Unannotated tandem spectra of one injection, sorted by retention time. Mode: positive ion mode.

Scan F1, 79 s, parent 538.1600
**++ (5 to 20%)** 150.0435 223.0643 239.0941 344.9755 345.9758 415.0357 416.0358
**+++ (20 to 50%)** 151.0415 167.0549 281.0505 282.0501 300.0619 346.9729 361.0247 460.9501 521.9168 522.9156
**++++ (over 50%)** 149.0447 283.0479 299.0612 301.0585 417.0335

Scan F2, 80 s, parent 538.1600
**+ (up to 5%)** 282.0793
**++ (5 to 20%)** 281.0349 283.0905 519.2936 520.1998
**+++ (20 to 50%)** 505.1161
**++++ (over 50%)** 521.1516

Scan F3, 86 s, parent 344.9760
**+ (up to 5%)** 309.2213 313.3332 315.0835
**++ (5 to 20%)** 326.1975 328.6901
**++++ (over 50%)** 327.1145

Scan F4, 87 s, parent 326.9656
**+ (up to 5%)** 229.1008
**++ (5 to 20%)** 153.0697 174.9920 233.0360 251.0459 285.0085 308.0608
**++++ (over 50%)** 98.9841 326.9626

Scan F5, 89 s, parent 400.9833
**++ (5 to 20%)** 199.1171 200.0186 201.0303 227.0642 255.0947 283.2232 299.0419 329.1980 341.1351 354.9551 359.1974 369.2794 392.7575 400.9868
**+++ (20 to 50%)** 300.1245 301.1367 311.3131 365.2154 382.3285 384.1627 385.9608
**++++ (over 50%)** 383.1902

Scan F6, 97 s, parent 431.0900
**+ (up to 5%)** 208.9295 311.3391
**++ (5 to 20%)** 342.9818 414.1099
**+++ (20 to 50%)** 318.9114
**++++ (over 50%)** 320.9034 413.0614

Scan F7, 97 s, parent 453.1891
**++ (5 to 20%)** 95.0854 102.1275 158.8084 166.1192 209.1662 210.1839 222.8768 356.7505 367.7266 435.3356
**++++ (over 50%)** 453.1875

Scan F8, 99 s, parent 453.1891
**+ (up to 5%)** 281.1925 319.1237 321.1503 333.1289 353.2079 363.1669
**++ (5 to 20%)** 316.9419 337.2312 339.2575 355.1811 391.1480 393.2460 397.2615 407.2710 409.2597 417.3010 418.1530 434.3437 443.9330
**+++ (20 to 50%)** 436.2967
**++++ (over 50%)** 435.2644

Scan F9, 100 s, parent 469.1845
**++ (5 to 20%)** 185.0435 213.1046 227.1393 313.2902 321.1801 341.2692 357.3843 372.9396 395.3963 407.3444 409.2280 425.1465 427.2990 432.2141 433.4285 434.2602 441.3011 461.0431 463.7260
**+++ (20 to 50%)** 452.3420 460.1530
**++++ (over 50%)** 451.2870

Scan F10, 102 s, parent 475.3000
**+ (up to 5%)** 415.2256 431.2995 466.9746
**++ (5 to 20%)** 363.1334 416.2053 457.1683 458.1391
**++++ (over 50%)** 419.2011

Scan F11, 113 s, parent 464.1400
**++ (5 to 20%)** 174.8578 174.8684 270.8225
**+++ (20 to 50%)** 123.0552 250.7602 253.9632 293.1412
**++++ (over 50%)** 404.9399

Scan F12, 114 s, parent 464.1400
**+ (up to 5%)** 310.2864 324.0394 364.1094 406.2229 418.2323
**++ (5 to 20%)** 404.1910 405.0681 407.1273 415.0636 420.1132 454.9384 455.8577
**++++ (over 50%)** 446.1049 447.1475

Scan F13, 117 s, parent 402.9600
**++ (5 to 20%)** 192.1698 284.2241 311.2727 313.0238 329.1880 331.0925 343.0220 345.3401 347.0966 358.3583 359.1820 360.1775 361.2004 366.2882 367.3657 387.0184 393.9087
**+++ (20 to 50%)** 283.1909 384.2668 386.0823 387.9590
**++++ (over 50%)** 385.1444

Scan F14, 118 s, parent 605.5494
**++ (5 to 20%)** 249.2081 266.2903 321.3185 341.3333 481.2972 483.5690 507.4870 508.4748 511.8055 531.4567 543.4555 544.8673 561.3797 562.4661 569.4357 583.7485 596.7462
**+++ (20 to 50%)** 265.2633 267.3210 588.3636
**++++ (over 50%)** 587.3560 605.5439

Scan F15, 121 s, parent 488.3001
**+ (up to 5%)** 416.1495 430.2358
**++ (5 to 20%)** 119.1041 327.2876 397.3204 401.0080 428.1217 429.3023 442.3005 444.2230 452.2839 453.2446 466.3752 472.1984 473.7686 476.0038 477.7743 479.4144 480.3190
**+++ (20 to 50%)** 470.0607
**++++ (over 50%)** 415.1932 471.3033

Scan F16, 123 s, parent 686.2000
**+ (up to 5%)** 676.7059
**++ (5 to 20%)** 341.0275 341.9872 343.0004 355.0886 356.1389 357.0875 588.6003 642.2966 652.9700 659.5949 669.2783 675.4249
**+++ (20 to 50%)** 429.1674 430.1618 668.5590 674.5943
**++++ (over 50%)** 431.1293

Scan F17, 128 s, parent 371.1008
**+ (up to 5%)** 268.2629 281.0511
**++ (5 to 20%)** 91.0574 149.0444 268.9783 299.0611
**+++ (20 to 50%)** 355.0691
**++++ (over 50%)** 285.0089

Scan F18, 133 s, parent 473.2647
**+ (up to 5%)** 259.1712 343.3474 385.4583
**++ (5 to 20%)** 330.2309 349.1930 360.0709 375.1856 399.1991 414.1545 416.1842 417.3412 429.0240 437.3586 438.3834 442.9037 446.1691 451.1185 463.7048
**+++ (20 to 50%)** 413.1826 456.2463
**++++ (over 50%)** 431.1261 455.2534

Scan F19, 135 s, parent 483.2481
**+ (up to 5%)** 347.0329 385.4192 389.1678 395.3188 439.1797 471.2343
**++ (5 to 20%)** 227.1480 267.0925 337.3092 342.3041 383.2039 421.3078 423.2877 437.1154 441.1504 447.0961 460.8169 473.9211 474.8394
**+++ (20 to 50%)** 466.0884
**++++ (over 50%)** 415.2740 465.0735

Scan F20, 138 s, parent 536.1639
**++ (5 to 20%)** 167.0551 221.0838 223.0631 239.0944 341.0174 359.0278 520.9178
**+++ (20 to 50%)** 149.0446 344.9757 415.0354
**++++ (over 50%)** 281.0506 299.0611

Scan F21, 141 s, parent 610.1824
**+ (up to 5%)** 167.0552
**++ (5 to 20%)** 91.0573 149.0446 239.0945 281.0506 344.9754 400.9839 415.0350 418.9938
**+++ (20 to 50%)** 221.0839 285.0089 299.0609
**++++ (over 50%)** 355.0692

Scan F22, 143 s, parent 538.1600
**++ (5 to 20%)** 151.0414 167.0549 223.0672 282.0499 343.0197 344.9741 359.0277 361.0245 416.0359 478.9596 520.0207
**+++ (20 to 50%)** 300.0619 346.9729 460.9495 521.9171 522.9162
**++++ (over 50%)** 149.0446 281.0503 283.0480 299.0611 301.0582 417.0335

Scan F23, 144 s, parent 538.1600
**+ (up to 5%)** 282.0723 519.3632
**++ (5 to 20%)** 281.0143 283.0057 520.2028
**+++ (20 to 50%)** 505.0837
**++++ (over 50%)** 521.1241

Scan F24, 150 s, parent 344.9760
**+ (up to 5%)** 315.0753
**++ (5 to 20%)** 233.0579 326.1665 328.2417 329.0739
**++++ (over 50%)** 327.1100

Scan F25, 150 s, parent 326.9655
**+ (up to 5%)** 120.0474 268.9776
**++ (5 to 20%)** 153.0697 174.9922 233.0361 251.0458 285.0096 308.0618
**++++ (over 50%)** 98.9842 326.9627

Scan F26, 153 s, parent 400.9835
**+ (up to 5%)** 227.1938 297.1395 344.2022 354.2995
**++ (5 to 20%)** 201.1440 283.2170 299.1120 301.1382 323.0232 327.1863 329.2159 340.9658 355.3048 357.2054 358.1721 365.2327 382.1795 391.7788
**+++ (20 to 50%)** 300.1618 384.0916 385.9813
**++++ (over 50%)** 383.1883

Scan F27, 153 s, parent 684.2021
**+ (up to 5%)** 125.1245
**++ (5 to 20%)** 149.0446 167.0551 239.0947 281.0505 285.0092 299.0617 400.9880
**+++ (20 to 50%)** 221.0837 225.0424 341.0169 355.0689 429.0894
**++++ (over 50%)** 359.0276

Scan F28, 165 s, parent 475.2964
**+ (up to 5%)** 415.1904 432.1075
**++ (5 to 20%)** 363.1573 431.1177 457.1948 458.0642 459.1014
**+++ (20 to 50%)** 416.2119
**++++ (over 50%)** 419.2406

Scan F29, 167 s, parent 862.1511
**+ (up to 5%)** 535.3347 613.3792
**++ (5 to 20%)** 456.4528 538.5720 553.4579 579.3325 674.3229 677.7860 726.5522 764.2542 774.4833 791.0831 800.4412 804.5304 809.1872 817.9567 832.7295 848.6407
**+++ (20 to 50%)** 827.1147 853.7568
**++++ (over 50%)** 844.2549 845.0911

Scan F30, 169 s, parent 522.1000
**+ (up to 5%)** 461.7812 477.1464 491.3506 499.5768 505.9916
**++ (5 to 20%)** 184.0790 478.1829 486.4070 509.9920 512.9135 513.9540
**+++ (20 to 50%)** 503.2144 522.1073
**++++ (over 50%)** 504.1759 505.0900

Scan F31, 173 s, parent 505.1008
**+ (up to 5%)** 323.0209
**++ (5 to 20%)** 109.0476 412.0388 486.1140 487.0825
**++++ (over 50%)** 108.0442 505.1027

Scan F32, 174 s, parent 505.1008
**++ (5 to 20%)** 108.0416 281.1331 283.1307 355.0699 369.1340 412.1114 415.4866 417.0418 443.0131 460.2304 463.2224 469.0497 470.2200 477.3485 483.0467 489.1545 495.6041
**+++ (20 to 50%)** 461.1375 486.2852 496.5739
**++++ (over 50%)** 487.2235 488.1940

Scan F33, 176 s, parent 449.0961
**+ (up to 5%)** 395.2903 401.2636 419.8526
**++ (5 to 20%)** 371.2511 377.2192 387.1866 390.3608 393.1204 403.3363 404.2425 405.1485 412.9522 413.9442 418.2375 426.8991 430.2429 433.9553 440.0397 440.9752
**++++ (over 50%)** 431.1739 432.0572 433.0683

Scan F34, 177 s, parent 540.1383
**+ (up to 5%)** 283.0347 496.2347 510.4660
**++ (5 to 20%)** 505.2690 530.6116 531.6221
**+++ (20 to 50%)** 507.1339
**++++ (over 50%)** 522.0789 523.1212

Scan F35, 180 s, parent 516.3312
**++ (5 to 20%)** 373.2035 401.2033 415.3102 417.1157 430.0550 439.2574 454.7698 460.3161 462.7422 472.2273 474.2191 480.2384 493.1089 494.0746 500.2209 504.8725 508.2045
**+++ (20 to 50%)** 473.3371 481.2734 507.2774
**++++ (over 50%)** 498.2047 499.2886

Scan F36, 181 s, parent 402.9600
**++ (5 to 20%)** 325.0946 331.0975 341.2186 343.0746 347.2285 356.1970 358.0362 359.1412 360.8699 367.2053 368.2645 373.2687 375.3300 379.7861 381.1865 387.0198 394.3199
**+++ (20 to 50%)** 283.2792 384.2560
**++++ (over 50%)** 385.1329 386.1948 387.9620

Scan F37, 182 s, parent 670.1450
**+ (up to 5%)** 123.0151 197.8656
**++ (5 to 20%)** 318.2753 333.3506 426.2286 603.3113 654.9005
**+++ (20 to 50%)** 238.0496
**++++ (over 50%)** 412.0440

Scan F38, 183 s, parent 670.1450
**+ (up to 5%)** 184.0485 626.3574 661.2141
**++ (5 to 20%)** 635.4301 651.3553
**+++ (20 to 50%)** 652.3076
**++++ (over 50%)** 653.1552

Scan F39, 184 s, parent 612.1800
**++ (5 to 20%)** 91.0571 149.0449 200.0943 222.0816 223.0809 239.0944 281.0507 283.0471 286.0075 299.0608 301.0565 402.9815 416.0315 417.0389 420.9931 595.9368
**+++ (20 to 50%)** 221.0841 285.0089 287.0067 356.0694
**++++ (over 50%)** 355.0695 357.0667

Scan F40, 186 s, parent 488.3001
**++ (5 to 20%)** 297.2391 302.2556 327.2588 341.2112 398.9874 417.2921 428.1316 442.3400 445.3758 452.2784 471.9573 477.6512 481.1373
**+++ (20 to 50%)** 401.0251 444.1292 446.1497 479.2446 479.9624 488.2931
**++++ (over 50%)** 415.2459 470.2297 471.1837

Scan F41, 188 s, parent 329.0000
**+ (up to 5%)** 176.9359 215.1415 229.1231 269.2567 283.1534 312.1607
**++ (5 to 20%)** 174.9470 293.1683 310.2082
**+++ (20 to 50%)** 251.0155
**++++ (over 50%)** 252.9426 311.1584

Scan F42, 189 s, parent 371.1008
**+ (up to 5%)** 266.9976
**++ (5 to 20%)** 91.0574 149.0446 268.9782 299.0612 371.1030
**+++ (20 to 50%)** 355.0689
**++++ (over 50%)** 285.0090

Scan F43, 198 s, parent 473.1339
**++ (5 to 20%)** 119.0725 296.2389 329.9207 354.8589 367.1981 375.0865 398.2488 415.3144 416.2881 419.3843 429.2904 437.0779 438.8159 441.8893 456.9871 461.1412
**+++ (20 to 50%)** 417.2427 456.1430 463.9309
**++++ (over 50%)** 413.1190 431.1631 455.0902

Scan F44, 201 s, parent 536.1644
**+ (up to 5%)** 520.9167
**++ (5 to 20%)** 167.0551 221.0840 223.0631 239.0945 341.0172 359.0276
**+++ (20 to 50%)** 149.0446 344.9758 415.0354
**++++ (over 50%)** 281.0505 299.0611

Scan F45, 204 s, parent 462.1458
**+ (up to 5%)** 453.3240
**+++ (20 to 50%)** 444.1040
**++++ (over 50%)** 445.1017

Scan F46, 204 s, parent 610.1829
**++ (5 to 20%)** 91.0574 149.0445 167.0551 239.0942 281.0505 344.9755 400.9837 415.0349 418.9937
**+++ (20 to 50%)** 221.0838 285.0089 299.0611
**++++ (over 50%)** 355.0692

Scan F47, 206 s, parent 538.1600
**++ (5 to 20%)** 221.0843 223.0652 343.0141 344.9746 345.9758 359.0277 361.0255 416.0358 460.9507
**+++ (20 to 50%)** 151.0414 167.0550 282.0508 300.0619 346.9735 521.9178 522.9153
**++++ (over 50%)** 149.0446 281.0508 283.0479 299.0612 301.0585 417.0338

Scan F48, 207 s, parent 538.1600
**++ (5 to 20%)** 280.9774 281.9589 282.9868 520.2490 521.7985
**+++ (20 to 50%)** 505.0965
**++++ (over 50%)** 521.0992

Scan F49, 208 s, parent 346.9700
**++ (5 to 20%)** 109.0473 239.0816 254.0461 269.9785 311.0408
**++++ (over 50%)** 108.0442 329.0509

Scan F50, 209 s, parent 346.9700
**+ (up to 5%)** 239.0654 301.1830 311.2898 330.1452 330.9920 337.3828
**++ (5 to 20%)** 107.9820 328.1205
**++++ (over 50%)** 329.0544

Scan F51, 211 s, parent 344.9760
**+ (up to 5%)** 313.1711
**++ (5 to 20%)** 315.0547 326.1027 328.1734
**+++ (20 to 50%)** 328.9345
**++++ (over 50%)** 327.0981

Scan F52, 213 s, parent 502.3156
**+ (up to 5%)** 281.1059 459.1716
**++ (5 to 20%)** 415.3307 466.1466 467.3034 492.9895 493.7819
**+++ (20 to 50%)** 361.2148 484.2366
**++++ (over 50%)** 485.3186

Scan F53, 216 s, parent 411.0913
**++ (5 to 20%)** 133.0622 243.0161 275.7380 293.1532 297.0486 335.1868 350.3448 351.2185 354.4346 355.2016 367.2321 370.2179 375.2986 381.0891 383.3489 392.3362 401.8687 402.8113
**+++ (20 to 50%)** 369.1881 394.1812
**++++ (over 50%)** 274.8730 393.1994

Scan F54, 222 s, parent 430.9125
**++ (5 to 20%)** 208.8928 210.9275 294.8973 311.3287 412.4933 414.2407 421.8876
**+++ (20 to 50%)** 158.9260 341.0061 342.0081 413.1955
**++++ (over 50%)** 318.8994 320.9134 342.9847

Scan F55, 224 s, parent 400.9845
**++ (5 to 20%)** 184.0255 199.0393 201.0563 227.1338 255.1126 255.9469 271.0809 297.2173 301.1580 311.2529 329.2542 357.1781 365.2141 382.2896
**+++ (20 to 50%)** 128.9362 299.1968 384.2290 385.9777 391.8109 392.7626
**++++ (over 50%)** 300.1126 383.2289

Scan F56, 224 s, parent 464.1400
**++ (5 to 20%)** 101.0238 105.0238 158.9640 187.1378 268.9017 302.7648 402.3233
**++++ (over 50%)** 128.9534 404.9408

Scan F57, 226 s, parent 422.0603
**+ (up to 5%)** 112.0573 136.8310 160.0473 184.0726 367.4201
**++ (5 to 20%)** 190.9835 328.9431 370.9888 403.9639
**+++ (20 to 50%)** 344.9759 404.0475
**++++ (over 50%)** 346.9532 386.0382

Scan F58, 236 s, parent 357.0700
**+ (up to 5%)** 135.0249 242.9931 312.1825
**++ (5 to 20%)** 115.0592 245.2133 267.1449 268.0285 285.2584 286.9538 297.0999 311.2488 327.1024 340.1579 341.0919 347.7270
**+++ (20 to 50%)** 269.0153
**++++ (over 50%)** 339.1219 348.7973

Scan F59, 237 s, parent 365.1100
**+ (up to 5%)** 302.2635 320.2982 324.0614 351.4178
**++ (5 to 20%)** 221.2296 239.1631 305.1372 309.2405 319.2422 321.1750 331.0280 337.2336 346.3918 348.1525 356.2118
**+++ (20 to 50%)** 185.0266 203.0280 329.0242
**++++ (over 50%)** 347.1262

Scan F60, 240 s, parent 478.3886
**+ (up to 5%)** 371.1717 418.4236
**++ (5 to 20%)** 341.9403 392.8730 442.2183 443.1805 448.1382 462.0486
**+++ (20 to 50%)** 469.6776
**++++ (over 50%)** 460.2963 461.1946

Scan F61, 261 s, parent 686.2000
**++ (5 to 20%)** 341.1270 342.0480 343.0273 355.0383 356.0458 357.1113 668.4046 669.2394 674.5407
**+++ (20 to 50%)** 429.0854 430.0802
**++++ (over 50%)** 431.0865

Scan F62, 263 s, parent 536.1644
**++ (5 to 20%)** 167.0552 221.0842 223.0633 239.0946 341.0174 359.0281
**+++ (20 to 50%)** 149.0447 344.9760 415.0358
**++++ (over 50%)** 281.0508 299.0613

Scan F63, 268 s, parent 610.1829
**++ (5 to 20%)** 149.0447 167.0550 239.0945 281.0504 344.9763 400.9837 415.0354 418.9945
**+++ (20 to 50%)** 221.0840 285.0091 299.0612
**++++ (over 50%)** 355.0693

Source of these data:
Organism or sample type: Homo sapiens
Mass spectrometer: LTQ Orbitrap Velos
Preparation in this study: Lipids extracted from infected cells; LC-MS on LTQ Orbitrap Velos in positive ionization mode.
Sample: dose: MOI 5; treatment: icSARS-CoV infection; material: cells; time: 12 h post-infection; strain: 2B4; method: lipidomics, positive ionization, LTQ Orbitrap Velos
Title: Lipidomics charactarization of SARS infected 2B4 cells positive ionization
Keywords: proteomics
